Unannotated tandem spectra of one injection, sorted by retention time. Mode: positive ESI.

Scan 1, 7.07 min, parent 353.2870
261.222=100 / 243.211=18 / 262.226=17 / 335.259=14 / 135.118=12 / 109.102=11 / 149.134=11 / 173.133=10 / 95.087=10 / 121.102=10 /
123.118=9 / 163.150=9 / 81.070=8 / 159.117=8 / 279.231=6 / 107.087=6 / 137.134=5 / 131.087=5

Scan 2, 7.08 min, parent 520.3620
184.074=100 / 104.108=62 / 502.329=27 / 503.333=8 / 185.078=6

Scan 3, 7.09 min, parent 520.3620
184.074=100 / 104.108=65 / 502.330=27 / 503.331=10 / 185.077=6

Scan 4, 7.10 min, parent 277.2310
195.932=100 / 197.925=42 / 135.117=29 / 121.102=27 / 177.921=21 / 107.086=18 / 149.133=15 / 201.050=13 / 93.070=13 / 133.105=12 /
154.905=11 / 109.103=10 / 81.070=9 / 95.085=9 / 147.117=8 / 161.131=7 / 235.170=7 / 99.045=6

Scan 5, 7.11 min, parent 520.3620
184.074=100 / 104.108=64 / 502.328=26 / 503.331=9 / 185.079=7

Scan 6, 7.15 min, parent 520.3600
184.074=100 / 104.108=72 / 502.329=25 / 503.333=14 / 337.266=7 / 343.133=7 / 396.119=6 / 86.097=5 / 127.048=5 / 504.348=5 /
483.329=5

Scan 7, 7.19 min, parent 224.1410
165.056=100 / 93.071=35 / 121.066=30 / 166.059=13 / 79.054=12 / 100.114=11 / 101.953=11 / 102.926=7 / 137.965=6 / 122.068=4 /
182.961=4 / 94.073=4

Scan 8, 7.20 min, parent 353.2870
261.222=100 / 243.211=20 / 262.225=20 / 135.117=12 / 149.133=11 / 173.134=11 / 95.086=10 / 109.102=10 / 121.102=10 / 163.149=9 /
123.117=9 / 81.070=8 / 335.259=7 / 159.118=7 / 187.149=6 / 107.086=6 / 161.134=6 / 147.118=5

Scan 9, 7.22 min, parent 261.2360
243.211=100 / 149.133=75 / 135.117=68 / 163.148=58 / 121.102=58 / 136.932=57 / 107.086=46 / 93.070=37 / 161.134=36 / 109.101=31 /
95.085=27 / 145.102=20 / 244.214=20 / 159.117=20 / 147.119=19 / 187.148=18 / 131.085=18 / 81.070=17

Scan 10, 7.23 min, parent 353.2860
261.222=100 / 262.225=24 / 243.211=18 / 135.117=14 / 121.101=12 / 109.103=12 / 163.149=10 / 173.133=10 / 149.133=10 / 81.070=8 /
95.086=8 / 335.258=8 / 123.116=8 / 315.198=7 / 159.117=7 / 147.117=6 / 145.102=6 / 263.231=5

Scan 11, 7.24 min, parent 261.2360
136.932=100 / 135.114=19 / 149.135=18 / 121.100=16 / 243.211=13 / 163.147=12 / 129.069=9 / 81.071=9 / 119.089=8 / 164.933=7 /
145.104=7 / 219.167=7 / 147.117=7 / 138.929=6 / 109.103=6 / 105.076=5 / 244.217=5 / 91.055=5

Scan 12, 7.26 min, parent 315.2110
234.909=100 / 136.932=95 / 187.112=84 / 216.897=27 / 188.115=22 / 234.870=9 / 269.188=9 / 236.910=6 / 273.216=5 / 270.195=4

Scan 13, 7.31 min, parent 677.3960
405.169=100 / 407.295=100 / 484.335=68 / 125.099=62 / 662.415=61 / 184.071=53 / 337.071=51 / 659.454=49 / 345.116=42 / 460.075=41 /
121.109=40 / 481.255=40 / 175.097=39 / 391.379=39 / 227.172=39 / 343.140=38 / 117.088=37 / 305.091=37

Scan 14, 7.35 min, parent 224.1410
165.055=100 / 93.072=31 / 121.064=25 / 166.060=10 / 100.110=8 / 182.962=6 / 79.055=6 / 101.950=5 / 60.081=4 / 119.054=4

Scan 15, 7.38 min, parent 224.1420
165.056=100 / 93.071=39 / 121.064=27 / 166.056=9 / 137.966=7 / 141.938=7 / 138.972=7 / 100.113=6 / 99.970=5 / 182.963=5 /
119.050=5 / 101.950=5 / 79.054=4 / 94.073=4 / 166.068=4

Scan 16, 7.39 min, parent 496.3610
184.074=100 / 104.108=66 / 478.329=27 / 479.334=9 / 185.077=7 / 105.111=5

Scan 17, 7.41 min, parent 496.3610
184.075=100 / 104.108=65 / 478.329=27 / 479.337=7 / 185.078=5

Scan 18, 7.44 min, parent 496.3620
184.074=100 / 104.108=73 / 478.331=24 / 479.334=9 / 185.074=5 / 313.274=5

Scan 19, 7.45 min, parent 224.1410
165.055=100 / 93.072=32 / 121.066=31 / 98.963=7 / 119.050=7 / 99.970=6 / 137.966=6 / 166.056=6 / 100.110=5 / 182.961=5 /
79.053=5 / 101.951=5 / 166.066=5 / 102.927=5 / 60.081=4

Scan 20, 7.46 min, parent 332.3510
252.881=100 / 240.268=98 / 91.055=43 / 234.871=19 / 241.271=18 / 249.875=6 / 250.881=5

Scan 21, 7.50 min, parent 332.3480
240.269=100 / 252.881=72 / 91.055=44 / 234.870=16 / 241.273=14 / 249.880=7 / 250.876=7

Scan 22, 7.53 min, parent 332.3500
252.882=100 / 240.268=94 / 91.054=40 / 234.869=25 / 241.273=22 / 250.880=8 / 249.880=7 / 293.205=6 / 253.879=5 / 317.292=5

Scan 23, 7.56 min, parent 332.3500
252.881=100 / 240.270=59 / 91.054=26 / 234.871=18 / 241.272=11 / 249.880=5 / 250.878=5 / 93.068=5 / 254.881=5

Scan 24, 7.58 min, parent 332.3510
252.881=100 / 240.269=43 / 91.056=26 / 234.869=24 / 241.275=13 / 250.880=9 / 249.882=5

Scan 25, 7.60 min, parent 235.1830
195.931=100 / 179.106=79 / 197.926=39 / 154.903=31 / 177.921=28 / 180.114=7 / 179.915=7 / 172.912=7 / 195.087=7 / 193.934=7 /
138.068=7 / 136.936=6 / 152.903=5 / 57.071=5 / 196.929=5

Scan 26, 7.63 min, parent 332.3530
252.882=100 / 240.268=49 / 91.055=19 / 234.866=15 / 241.271=12 / 254.878=10 / 234.879=8 / 133.088=8 / 89.063=6 / 81.071=4 /
95.086=4

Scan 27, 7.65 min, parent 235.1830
195.930=100 / 197.928=41 / 154.906=29 / 177.922=18 / 193.932=11 / 195.089=10 / 175.926=8 / 179.106=8 / 179.915=8 / 196.931=8 /
98.981=7 / 136.931=7 / 93.071=7 / 152.904=5 / 136.896=4

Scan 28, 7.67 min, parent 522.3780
184.074=100 / 104.108=69 / 504.345=31 / 505.345=9 / 185.077=7 / 258.110=4

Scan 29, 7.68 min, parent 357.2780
260.019=100 / 319.224=70

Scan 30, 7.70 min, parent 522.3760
184.073=100 / 104.107=56 / 504.345=27 / 258.108=6 / 185.075=6 / 505.346=5

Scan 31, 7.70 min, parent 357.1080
317.212=100 / 234.911=34 / 319.228=33 / 246.224=29 / 318.218=26 / 135.119=25 / 300.841=23 / 206.128=23 / 159.115=22 / 260.905=22 /
338.282=21 / 95.087=21 / 218.930=20 / 217.157=20 / 175.083=19 / 165.129=19 / 297.233=17 / 246.247=17

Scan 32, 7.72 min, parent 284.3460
284.331=100 / 284.292=1

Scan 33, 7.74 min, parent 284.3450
284.331=100 / 284.292=1 / 284.261=1 / 283.218=1

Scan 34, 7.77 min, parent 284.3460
284.332=100 / 284.292=1 / 283.258=1

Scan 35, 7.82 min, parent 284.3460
284.332=100 / 284.384=1 / 284.289=1

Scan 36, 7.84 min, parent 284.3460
284.331=100 / 284.296=1 / 283.262=1

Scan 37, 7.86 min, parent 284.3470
284.332=100 / 284.279=1

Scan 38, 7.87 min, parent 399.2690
199.074=100 / 299.163=48 / 101.097=24 / 83.086=13 / 143.010=10 / 200.079=7 / 300.166=5 / 357.145=4

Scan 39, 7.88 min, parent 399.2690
199.074=100 / 299.162=51 / 101.097=22 / 83.086=14 / 143.011=10 / 357.146=9 / 300.165=7 / 98.986=5 / 200.076=5 / 124.999=4 /
57.071=4

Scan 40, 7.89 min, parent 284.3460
284.331=100 / 284.289=1 / 283.260=1 / 284.264=1

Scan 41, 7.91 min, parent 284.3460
284.331=100 / 284.291=1 / 284.200=1

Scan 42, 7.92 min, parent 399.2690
199.074=100 / 299.161=50 / 357.151=31 / 101.097=23 / 83.085=16 / 358.146=12 / 283.264=10 / 143.010=10 / 200.078=10 / 129.054=6 /
243.099=5 / 300.162=5 / 359.141=5 / 109.104=4

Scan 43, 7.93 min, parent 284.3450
284.331=100 / 284.289=1 / 284.374=1

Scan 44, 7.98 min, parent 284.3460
268.973=100

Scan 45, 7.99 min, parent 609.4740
355.071=100 / 356.073=37 / 357.068=29 / 591.452=26 / 592.446=24 / 221.087=23 / 281.051=15 / 217.184=14 / 415.039=12 / 517.412=11 /
591.426=11 / 446.372=11 / 303.051=10 / 470.358=9 / 254.879=8 / 371.103=8 / 331.217=7 / 539.371=7

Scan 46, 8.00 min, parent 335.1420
252.881=100 / 254.876=41 / 234.870=24 / 95.085=14 / 107.086=13 / 81.071=13 / 109.102=11 / 135.118=10 / 236.867=9 / 121.098=8 /
79.054=7 / 256.872=5 / 123.118=5 / 145.098=4 / 149.133=4

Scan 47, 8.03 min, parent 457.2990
211.133=100 / 229.144=96 / 129.055=88 / 111.045=36 / 83.086=27 / 339.181=20 / 329.234=20 / 439.269=20 / 212.138=16 / 147.067=15 /
141.091=13 / 193.124=11 / 101.060=11 / 230.148=11 / 357.191=9 / 311.221=6 / 421.260=6 / 130.058=6

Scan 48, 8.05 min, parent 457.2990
211.134=100 / 129.054=75 / 229.145=59 / 111.045=39 / 83.087=26 / 339.179=20 / 212.137=18 / 141.091=16 / 139.039=15 / 439.262=13 /
101.060=11 / 443.348=10 / 193.126=9 / 311.226=9 / 230.148=9 / 81.068=8 / 439.278=7 / 147.073=6

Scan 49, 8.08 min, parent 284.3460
284.331=100 / 284.293=3 / 283.264=1 / 284.271=1

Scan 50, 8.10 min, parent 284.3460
284.331=100 / 284.293=3 / 283.258=1 / 284.266=1 / 284.206=1

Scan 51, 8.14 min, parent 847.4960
184.073=100

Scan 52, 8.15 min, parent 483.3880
171.102=100 / 311.258=49 / 313.273=46 / 125.098=34 / 227.126=28 / 155.010=18 / 97.102=17 / 239.238=16 / 447.259=13 / 83.085=10 /
109.102=9 / 314.276=9 / 172.102=8 / 312.260=7 / 95.084=6 / 107.087=6 / 229.138=5 / 81.071=5

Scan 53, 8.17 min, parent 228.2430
88.077=100 / 148.909=62 / 102.094=52 / 189.936=38 / 58.066=29 / 67.049=24 / 174.122=20 / 109.102=20 / 159.120=19 / 125.096=19 /
171.117=19 / 84.090=17 / 146.898=17 / 95.084=16 / 72.087=16 / 107.087=16 / 133.099=15 / 196.174=14

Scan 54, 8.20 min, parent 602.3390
498.256=100 / 497.250=56 / 105.071=53 / 483.231=43 / 499.261=39 / 587.299=29 / 495.236=29 / 496.237=22 / 300.150=20 / 484.233=17 /
588.301=17 / 299.145=12 / 393.183=11 / 301.162=9 / 417.187=6 / 106.073=6 / 404.213=5 / 500.266=5

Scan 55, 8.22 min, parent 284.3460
209.098=100

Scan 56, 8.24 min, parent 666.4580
184.074=100 / 185.077=6

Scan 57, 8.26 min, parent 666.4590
184.075=100 / 185.077=6

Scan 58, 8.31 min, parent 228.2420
116.111=100 / 189.939=87

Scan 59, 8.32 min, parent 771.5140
184.075=100 / 756.554=29 / 609.453=25 / 611.454=24 / 612.468=18

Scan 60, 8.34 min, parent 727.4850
727.460=100 / 727.375=1 / 727.553=1

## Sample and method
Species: Camellia sinensis
Material: green tea
Project: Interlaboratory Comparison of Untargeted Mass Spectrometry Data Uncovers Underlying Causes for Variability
